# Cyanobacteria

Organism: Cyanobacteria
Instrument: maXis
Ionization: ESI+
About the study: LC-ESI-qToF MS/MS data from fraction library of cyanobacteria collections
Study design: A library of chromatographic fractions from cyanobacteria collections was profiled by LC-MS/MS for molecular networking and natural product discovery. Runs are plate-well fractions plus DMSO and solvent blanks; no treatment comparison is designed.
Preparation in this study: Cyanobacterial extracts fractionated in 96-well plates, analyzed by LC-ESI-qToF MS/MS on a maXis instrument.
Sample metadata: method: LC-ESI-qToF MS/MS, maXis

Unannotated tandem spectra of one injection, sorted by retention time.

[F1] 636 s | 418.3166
mass/charge	Intensity (%)
216.921	92
226.948	48
229.157	46
265.246	43
272.166	48
303.833	52
320.262	46
415.180	46
415.278	94
416.431	100

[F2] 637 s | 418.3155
mass/charge	Intensity (%)
122.061	92
123.119	71
158.963	95
206.086	84
223.986	85
284.806	71
349.983	66
415.268	100
416.275	87
416.419	74

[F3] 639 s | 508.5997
mass/charge	Intensity (%)
161.132	100
243.279	67
270.312	86
306.898	88
318.786	76
356.395	76
413.265	100
451.784	67
503.651	78
506.570	98

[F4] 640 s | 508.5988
mass/charge	Intensity (%)
158.966	82
184.892	92
237.013	84
268.308	82
285.341	84
374.104	100
414.807	84
467.335	78
493.553	86
506.546	78

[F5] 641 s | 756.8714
mass/charge	Intensity (%)
216.153	17
226.948	50
241.119	55
256.144	82
505.986	21
519.686	18
523.683	19
685.444	38
712.395	19
754.838	100

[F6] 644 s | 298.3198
mass/charge	Intensity (%)
107.965	36
139.115	38
174.114	36
184.886	100
185.888	52
194.891	39
217.031	35
233.218	91
273.151	41
296.174	36

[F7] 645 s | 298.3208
mass/charge	Intensity (%)
184.887	59
189.168	100
190.899	96
235.888	85
252.868	61
258.275	65
280.293	78

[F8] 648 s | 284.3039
mass/charge	Intensity (%)
121.030	22
129.082	22
183.092	22
215.882	22
240.929	21
243.887	23
263.893	25
266.283	39
282.063	24
282.276	100

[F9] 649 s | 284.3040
mass/charge	Intensity (%)
123.115	70
189.163	100
198.010	70
199.995	66
200.156	96
220.007	79
233.900	79
243.885	72
266.886	83
268.309	79

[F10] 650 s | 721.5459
mass/charge	Intensity (%)
184.889	6
226.952	13
301.186	6
332.241	6
340.021	8
341.211	6
651.569	6
685.438	100
686.447	13
719.847	6

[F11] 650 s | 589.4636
mass/charge	Intensity (%)
182.887	68
184.884	66
196.099	100
200.953	83
320.869	75
378.232	71
525.823	73
550.384	76
556.870	88
587.540	90

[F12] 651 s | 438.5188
mass/charge	Intensity (%)
135.098	42
142.156	47
190.114	51
214.253	100
242.280	57
315.151	41
325.405	44
362.334	74
391.066	42
431.909	43

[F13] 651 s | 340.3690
mass/charge	Intensity (%)
106.079	36
111.113	37
175.109	37
184.892	32
187.085	34
228.221	44
321.327	35
338.240	100
338.332	28

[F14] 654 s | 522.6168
mass/charge	Intensity (%)
184.889	27
216.924	25
217.123	27
252.875	23
270.312	21
320.858	36
388.842	29
480.517	21
520.498	19
520.578	100

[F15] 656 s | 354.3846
mass/charge	Intensity (%)
166.157	31
254.288	28
268.295	38
284.165	30
284.294	100
285.293	30
289.185	34
295.171	31
338.301	28
352.180	37

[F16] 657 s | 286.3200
mass/charge	Intensity (%)
114.090	6
137.081	5
141.161	7
169.194	5
216.921	6
257.248	7
276.276	5
282.280	6
282.882	5
284.293	100

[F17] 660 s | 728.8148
mass/charge	Intensity (%)
158.963	6
226.953	12
252.874	7
320.859	12
362.932	6
430.910	7
544.933	7
685.434	100
686.442	61
687.441	14

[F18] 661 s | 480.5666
mass/charge	Intensity (%)
158.965	12
226.948	16
256.259	21
256.294	18
363.249	12
441.292	100
442.300	14
477.293	16
477.378	12
478.523	15

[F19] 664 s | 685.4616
mass/charge	Intensity (%)
226.948	100
304.861	30
320.857	35
320.914	31
362.923	44
430.910	33
446.351	46
498.384	32
498.904	34
683.546	34

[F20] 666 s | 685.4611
mass/charge	Intensity (%)
141.082	22
226.949	100
226.976	20
343.234	21
353.828	26
378.899	30
430.913	27
498.903	21
572.888	21
683.435	62

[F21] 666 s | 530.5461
mass/charge	Intensity (%)
90.980	19
107.081	20
158.958	20
226.947	100
362.925	34
470.787	19
484.314	19
524.128	19
527.419	19
528.546	34

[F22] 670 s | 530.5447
mass/charge	Intensity (%)
158.961	18
199.165	9
226.949	100
277.143	8
354.967	8
430.906	8
480.904	9
493.021	10
496.339	9
528.546	13

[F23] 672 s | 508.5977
mass/charge	Intensity (%)
243.290	63
256.259	99
270.314	61
284.291	100
285.296	62
306.890	70
321.191	55
326.345	59
368.396	53
506.560	100

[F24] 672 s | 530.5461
mass/charge	Intensity (%)
139.035	15
158.960	24
212.159	19
226.948	100
227.948	15
391.312	17
474.703	17
515.446	15
528.554	28
529.019	15

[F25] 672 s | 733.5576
mass/charge	Intensity (%)
219.172	34
219.233	4
220.175	5
226.951	18
362.926	4
430.912	19
459.322	100
460.325	41
461.332	9
702.879	4

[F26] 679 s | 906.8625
mass/charge	Intensity (%)
158.963	28
226.949	100
362.930	40
430.916	30
498.910	27
566.889	21
634.876	64
702.865	33
838.837	22
903.562	21

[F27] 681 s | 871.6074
mass/charge	Intensity (%)
226.950	27
362.930	14
430.915	14
498.907	11
533.256	42
534.263	29
535.263	13
592.268	47
593.275	100
594.279	26

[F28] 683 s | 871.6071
mass/charge	Intensity (%)
226.952	34
430.913	11
498.901	10
533.253	53
534.257	13
592.269	44
593.275	100
594.280	30
595.284	17
703.894	10

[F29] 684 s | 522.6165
mass/charge	Intensity (%)
184.889	22
216.919	12
226.952	26
239.257	11
258.220	13
270.314	17
320.863	42
388.848	16
520.338	12
520.581	100

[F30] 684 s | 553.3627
mass/charge	Intensity (%)
441.213	12
452.471	8
497.277	100
498.277	40
499.290	7
508.542	13
509.550	9
515.291	10
550.621	14
553.360	9
